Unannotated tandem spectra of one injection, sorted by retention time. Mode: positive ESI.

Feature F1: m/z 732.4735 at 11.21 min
            Ion m/z  Relative intensity
---------------------------------------
            222.172                  10
            279.160                  14
            288.157                   9
            306.166                  15
            477.318                  10
            612.422                  16
            670.433                   9
            672.437                  11
            730.446                  23
            732.465                 100

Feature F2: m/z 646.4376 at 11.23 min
            Ion m/z  Relative intensity
---------------------------------------
            216.138                  11
            234.148                  12
            262.143                  25
            280.155                  14
            414.262                  12
            474.280                  25
            526.387                  13
            586.409                  23
            644.410                  17
            646.428                 100

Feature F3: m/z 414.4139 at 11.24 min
            Ion m/z  Relative intensity
---------------------------------------
            120.086                   4
            143.086                   5
            187.147                   4
            369.281                   4
            411.351                   7
            412.349                   4
            412.386                  13
            414.410                 100

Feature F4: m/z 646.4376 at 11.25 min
            Ion m/z  Relative intensity
---------------------------------------
            216.137                  50
            234.149                  58
            244.130                  45
            260.126                  34
            262.143                  82
            474.281                  87
            475.283                  61
            526.386                  53
            586.411                 100
            644.415                  67

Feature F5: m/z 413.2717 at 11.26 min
            Ion m/z  Relative intensity
---------------------------------------
            173.095                   8
            210.114                  10
            243.121                   9
            301.133                   7
            313.214                   9
            341.257                  16
            411.345                  36
            413.266                 100

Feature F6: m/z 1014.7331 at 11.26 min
            Ion m/z  Relative intensity
---------------------------------------
            477.319                  15
            478.320                   5
            500.370                   5
            558.375                  22
            559.381                   6
            560.389                 100
            561.395                  36
            562.396                   9
            563.355                  16

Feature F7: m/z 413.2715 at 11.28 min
            Ion m/z  Relative intensity
---------------------------------------
            106.067                   4
            121.086                   6
            239.187                   4
            301.138                   4
            302.157                   6
            303.213                   3
            408.790                   4
            410.306                   4
            411.345                   4
            413.267                 100

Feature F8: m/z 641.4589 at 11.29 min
            Ion m/z  Relative intensity
---------------------------------------
            147.114                  13
            216.141                  15
            233.122                  14
            311.162                  16
            340.187                  14
            470.310                  14
            477.322                 100
            478.322                  21
            586.408                  24
            638.489                  18

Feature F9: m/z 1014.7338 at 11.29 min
            Ion m/z  Relative intensity
---------------------------------------
            477.318                   5
            500.372                   9
            558.377                  10
            559.369                   6
            560.392                 100
            561.397                  41
            562.401                  11
            563.352                   8
            564.358                   6
            733.233                   5

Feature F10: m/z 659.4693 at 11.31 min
            Ion m/z  Relative intensity
---------------------------------------
            223.141                   8
            269.149                   8
            333.143                   7
            334.124                   9
            353.209                   5
            381.277                   4
            417.271                  10
            547.339                   5
            599.441                   7
            659.462                 100

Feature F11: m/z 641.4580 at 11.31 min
            Ion m/z  Relative intensity
---------------------------------------
            205.170                  25
            233.118                  29
            269.145                  31
            317.184                  25
            417.299                  22
            477.317                 100
            478.321                  55
            529.329                  19
            586.405                  19
            638.493                  23

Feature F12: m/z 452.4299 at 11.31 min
            Ion m/z  Relative intensity
---------------------------------------
            136.112                  11
            153.054                  13
            171.065                  17
            182.117                   7
            210.112                  30
            228.125                   7
            413.267                  87
            414.271                  31
            450.410                  10
            452.427                 100

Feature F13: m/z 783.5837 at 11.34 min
            Ion m/z  Relative intensity
---------------------------------------
            301.141                   6
            391.281                   4
            393.299                 100
            394.301                  26
            395.308                   7
            413.267                  61
            414.269                  18
            415.273                   5

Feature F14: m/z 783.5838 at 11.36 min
            Ion m/z  Relative intensity
---------------------------------------
            301.142                   8
            391.281                  34
            392.285                  10
            393.299                 100
            394.302                  25
            413.266                  98
            414.269                  24
            415.275                   5

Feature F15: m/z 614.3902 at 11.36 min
            Ion m/z  Relative intensity
---------------------------------------
            149.023                  22
            251.040                  24
            263.057                  20
            319.012                  23
            326.977                  19
            344.996                  32
            429.248                  20
            457.118                  29
            569.237                  25
            614.382                 100

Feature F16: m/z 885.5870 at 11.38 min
            Ion m/z  Relative intensity
---------------------------------------
            393.302                   5
            413.264                  33
            414.274                   7
            417.761                   5
            491.338                   8
            495.300                 100
            496.304                  24
            497.314                  10
            498.340                   6
            885.586                  12

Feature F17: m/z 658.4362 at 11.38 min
            Ion m/z  Relative intensity
---------------------------------------
            201.134                   8
            246.146                  11
            274.142                  13
            292.158                  13
            310.158                   8
            486.285                  11
            538.381                   8
            548.305                   8
            599.413                   8
            658.429                 100

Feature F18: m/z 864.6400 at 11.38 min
            Ion m/z  Relative intensity
---------------------------------------
            362.231                   5
            365.192                   7
            413.265                  17
            472.339                  17
            474.355                 100
            475.360                  39
            476.369                   5
            477.319                  67
            478.322                  10
            479.333                   5

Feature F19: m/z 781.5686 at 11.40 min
            Ion m/z  Relative intensity
---------------------------------------
            301.141                  14
            391.282                  87
            392.285                  21
            393.291                   5
            413.267                 100
            414.270                  21

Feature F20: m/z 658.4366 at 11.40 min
            Ion m/z  Relative intensity
---------------------------------------
            228.138                  14
            246.148                  15
            256.134                   9
            274.144                  23
            292.155                  18
            426.260                   9
            486.281                  18
            487.286                   9
            598.411                  14
            658.428                 100

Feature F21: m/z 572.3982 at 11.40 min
            Ion m/z  Relative intensity
---------------------------------------
            202.125                  28
            220.132                  12
            248.128                  12
            348.145                   8
            400.246                  29
            460.268                  12
            512.376                   8
            513.379                  10
            570.523                   8
            572.393                 100

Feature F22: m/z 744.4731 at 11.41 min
            Ion m/z  Relative intensity
---------------------------------------
            272.167                  15
            300.161                  17
            318.174                  17
            319.176                  14
            336.182                  18
            379.222                  15
            624.422                  16
            625.436                  15
            684.446                  12
            744.464                 100

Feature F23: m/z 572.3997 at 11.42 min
            Ion m/z  Relative intensity
---------------------------------------
            202.124                  19
            248.128                  22
            266.142                  10
            288.122                   8
            317.172                  10
            348.142                   7
            400.245                  18
            460.268                   7
            512.373                   9
            572.393                 100

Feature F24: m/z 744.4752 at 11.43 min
            Ion m/z  Relative intensity
---------------------------------------
            249.158                  13
            254.157                  16
            272.163                  16
            300.157                  18
            318.170                  24
            379.224                  14
            512.297                  22
            684.446                  18
            685.480                  17
            744.466                 100

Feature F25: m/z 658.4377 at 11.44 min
            Ion m/z  Relative intensity
---------------------------------------
            228.139                   5
            246.149                  14
            256.134                   5
            274.145                   8
            292.156                  11
            486.283                  12
            487.285                   4
            546.305                   6
            598.407                   9
            658.431                 100

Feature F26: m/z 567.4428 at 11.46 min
            Ion m/z  Relative intensity
---------------------------------------
            202.123                  58
            220.134                  26
            248.129                  84
            266.138                 100
            267.142                  28
            378.265                  45
            379.269                  17
            400.246                  26
            460.265                  23
            512.368                  25

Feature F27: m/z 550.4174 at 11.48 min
            Ion m/z  Relative intensity
---------------------------------------
            174.126                  15
            175.110                  22
            202.122                  43
            220.133                  18
            248.128                 100
            249.135                  13
            266.140                  82
            267.144                  19
            378.262                  21
            379.268                  18

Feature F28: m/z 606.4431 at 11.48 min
            Ion m/z  Relative intensity
---------------------------------------
            217.124                  18
            236.237                  23
            250.253                  91
            264.269                  28
            276.159                  28
            278.285                  43
            434.290                  18
            590.584                 100
            591.592                  38
            606.438                  95

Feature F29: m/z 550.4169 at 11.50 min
            Ion m/z  Relative intensity
---------------------------------------
            174.128                  12
            175.110                  18
            202.122                  35
            220.133                  15
            225.124                  14
            248.128                 100
            249.130                  25
            266.138                  90
            267.142                  21
            378.266                  38

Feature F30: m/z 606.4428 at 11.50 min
            Ion m/z  Relative intensity
---------------------------------------
            217.119                  24
            250.252                  79
            264.269                  22
            276.161                  37
            278.283                  30
            434.291                  18
            572.576                  17
            590.586                  83
            591.592                  47
            606.435                 100

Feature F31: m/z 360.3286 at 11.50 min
            Ion m/z  Relative intensity
---------------------------------------
            141.113                   8
            173.138                   5
            183.114                   6
            220.229                   7
            268.276                   8
            302.091                   8
            351.766                   7
            358.318                   5
            360.324                 100

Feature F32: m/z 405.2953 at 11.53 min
            Ion m/z  Relative intensity
---------------------------------------
            157.019                   6
            211.088                   7
            223.086                  41
            224.093                  18
            237.101                   8
            238.102                   6
            376.340                   8
            402.409                  46
            403.411                  42
            405.291                 100

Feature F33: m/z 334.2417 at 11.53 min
            Ion m/z  Relative intensity
---------------------------------------
            109.097                  40
            151.149                  37
            177.167                  28
            205.194                  25
            282.278                  33
            293.246                  26
            303.304                  29
            305.193                  25
            321.317                 100
            332.331                  81

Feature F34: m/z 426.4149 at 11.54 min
            Ion m/z  Relative intensity
---------------------------------------
            105.069                   2
            107.070                   2
            120.080                   2
            148.114                   2
            230.191                   2
            272.239                   4
            286.256                   2
            300.270                   3
            341.245                   2
            426.410                 100

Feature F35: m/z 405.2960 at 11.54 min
            Ion m/z  Relative intensity
---------------------------------------
            105.076                  12
            223.087                  47
            224.094                  22
            226.109                   9
            237.104                  19
            238.112                   9
            402.410                  53
            403.329                   9
            403.414                  36
            405.292                 100

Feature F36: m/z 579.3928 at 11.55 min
            Ion m/z  Relative intensity
---------------------------------------
            128.069                   7
            229.220                   7
            314.191                   8
            465.250                   9
            466.260                  12
            467.256                  10
            523.326                   7
            576.473                   8
            577.370                  48
            579.389                 100

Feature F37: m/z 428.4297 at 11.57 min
            Ion m/z  Relative intensity
---------------------------------------
            120.083                   2
            134.099                   2
            272.239                   4
            274.255                   4
            341.249                   3
            426.320                   3
            426.410                  44
            428.425                 100

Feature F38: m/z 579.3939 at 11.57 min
            Ion m/z  Relative intensity
---------------------------------------
            311.295                   8
            465.240                  10
            467.261                  17
            517.406                   9
            518.400                   9
            558.603                  10
            576.304                   7
            577.372                  33
            577.543                  12
            579.386                 100

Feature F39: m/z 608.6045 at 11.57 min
            Ion m/z  Relative intensity
---------------------------------------
            217.124                  13
            236.236                  16
            250.253                  86
            264.269                  17
            268.263                  19
            278.283                  28
            572.574                  12
            590.589                 100
            591.591                  52
            606.436                  42

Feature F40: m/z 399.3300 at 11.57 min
            Ion m/z  Relative intensity
---------------------------------------
            159.079                  13
            173.094                  19
            185.082                  12
            237.116                  11
            260.242                  13
            341.290                  11
            371.333                  11
            381.310                  20
            397.319                  12
            399.325                 100

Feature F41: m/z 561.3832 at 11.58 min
            Ion m/z  Relative intensity
---------------------------------------
            123.116                   6
            163.143                  10
            165.172                   7
            237.112                  23
            281.137                   6
            337.124                  10
            558.601                  12
            559.375                   8
            559.444                  10
            561.376                 100

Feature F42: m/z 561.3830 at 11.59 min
            Ion m/z  Relative intensity
---------------------------------------
            171.139                   3
            209.116                   4
            237.113                  14
            449.250                   4
            558.436                   7
            558.603                   7
            559.273                   4
            559.373                   4
            559.447                   7
            561.376                 100

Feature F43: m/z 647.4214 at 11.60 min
            Ion m/z  Relative intensity
---------------------------------------
            235.131                  22
            263.128                  12
            281.139                  11
            475.266                  11
            536.291                   5
            587.406                   7
            589.388                   5
            645.482                   8
            645.592                   5
            647.415                 100

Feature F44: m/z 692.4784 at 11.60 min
            Ion m/z  Relative intensity
---------------------------------------
            228.085                   8
            284.150                  11
            368.278                   9
            520.325                   7
            521.323                   8
            580.342                   9
            632.452                  14
            633.453                  11
            689.481                   9
            692.469                 100

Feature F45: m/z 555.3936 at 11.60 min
            Ion m/z  Relative intensity
---------------------------------------
             95.087                  23
            109.101                  18
            123.116                  26
            137.136                  15
            165.164                  24
            209.115                  16
            237.112                  46
            553.279                  21
            553.383                  16
            555.387                 100

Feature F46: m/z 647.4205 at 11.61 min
            Ion m/z  Relative intensity
---------------------------------------
            165.128                   8
            235.133                  21
            236.135                   5
            263.127                  16
            281.135                  10
            475.267                   7
            587.388                  12
            588.394                   6
            645.486                  12
            647.411                 100

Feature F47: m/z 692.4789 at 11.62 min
            Ion m/z  Relative intensity
---------------------------------------
            284.145                   7
            312.211                   6
            396.269                   6
            520.328                  14
            580.347                   6
            632.447                  24
            633.455                  10
            690.445                   6
            690.616                   7
            692.472                 100

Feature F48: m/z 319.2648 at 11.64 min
            Ion m/z  Relative intensity
---------------------------------------
            111.119                   9
            153.166                   7
            254.144                   8
            292.776                  10
            317.123                   8
            317.178                   8
            319.260                 100

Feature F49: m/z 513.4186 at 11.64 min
            Ion m/z  Relative intensity
---------------------------------------
            200.036                   2
            222.148                   2
            269.224                   2
            467.371                   2
            473.320                   2
            510.233                   2
            510.507                   4
            511.364                  37
            511.706                   2
            513.412                 100

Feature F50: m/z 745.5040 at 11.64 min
            Ion m/z  Relative intensity
---------------------------------------
            184.074                  10
            277.151                   9
            491.347                  11
            573.346                  11
            625.457                  11
            663.496                  13
            664.495                   9
            685.473                  24
            686.484                  10
            745.494                 100

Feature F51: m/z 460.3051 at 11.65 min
            Ion m/z  Relative intensity
---------------------------------------
            105.069                  25
            139.076                  12
            298.157                  31
            299.164                  10
            383.321                  10
            443.337                  10
            444.268                  16
            445.375                  15
            447.396                  12
            460.301                 100

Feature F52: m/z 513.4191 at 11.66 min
            Ion m/z  Relative intensity
---------------------------------------
            134.101                   5
            175.164                   4
            249.227                   2
            340.242                   2
            442.445                   2
            510.252                   3
            511.261                   4
            511.361                  30
            513.414                 100

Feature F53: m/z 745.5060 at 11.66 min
            Ion m/z  Relative intensity
---------------------------------------
            184.070                  16
            295.167                  10
            379.225                  27
            407.292                  13
            491.344                  18
            513.328                  15
            573.364                  11
            626.455                  10
            685.470                  39
            745.497                 100

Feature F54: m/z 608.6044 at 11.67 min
            Ion m/z  Relative intensity
---------------------------------------
            236.239                  22
            250.254                  71
            251.255                  23
            264.269                  13
            268.267                  12
            278.285                  29
            572.581                  18
            590.586                 100
            591.587                  40
            606.434                  79

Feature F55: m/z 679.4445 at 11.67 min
            Ion m/z  Relative intensity
---------------------------------------
            207.101                  11
            233.080                   9
            279.085                  19
            297.097                   8
            505.276                  12
            561.338                   8
            617.402                  13
            677.424                 100
            677.493                  54
            679.438                  57

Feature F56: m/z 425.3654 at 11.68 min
            Ion m/z  Relative intensity
---------------------------------------
            134.097                   3
            165.093                   3
            198.093                   5
            274.255                   6
            302.283                   6
            310.218                   6
            311.221                   5
            422.340                  14
            423.344                  16
            425.361                 100

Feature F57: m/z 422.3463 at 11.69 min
            Ion m/z  Relative intensity
---------------------------------------
            133.086                   7
            185.022                   5
            198.090                  57
            199.095                   6
            253.200                   7
            310.216                  42
            311.219                  13
            419.309                   6
            420.314                  10
            422.343                 100

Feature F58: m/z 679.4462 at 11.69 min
            Ion m/z  Relative intensity
---------------------------------------
            193.088                   9
            205.086                   8
            219.068                   7
            237.078                  16
            239.092                  11
            279.088                  15
            617.406                   8
            677.424                 100
            677.494                  83
            679.438                  66

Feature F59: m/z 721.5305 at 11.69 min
            Ion m/z  Relative intensity
---------------------------------------
            260.130                   8
            293.131                   7
            467.372                   7
            547.328                   8
            663.497                   9
            718.419                   7
            718.452                   6
            718.694                   7
            719.469                  15
            721.521                 100

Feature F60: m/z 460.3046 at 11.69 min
            Ion m/z  Relative intensity
---------------------------------------
            105.070                  15
            298.161                  16
            310.161                   8
            311.292                   8
            391.231                   9
            445.363                  16
            447.408                   8
            457.325                   8
            458.316                   9
            460.299                 100

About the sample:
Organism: Cyanobacteria
Instrument: maXis
Preparation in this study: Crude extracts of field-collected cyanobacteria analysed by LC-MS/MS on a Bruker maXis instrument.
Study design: A crude extract library of field-collected marine cyanobacteria from Panama and the Red Sea, profiled by LC-MS/MS for natural product discovery. Each run is a different field collection, with no designed comparison between groups.
Material: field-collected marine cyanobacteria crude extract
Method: maXis LC-MS/MS
Dataset: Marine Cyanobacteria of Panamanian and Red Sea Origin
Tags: cyanobacteria
MassIVE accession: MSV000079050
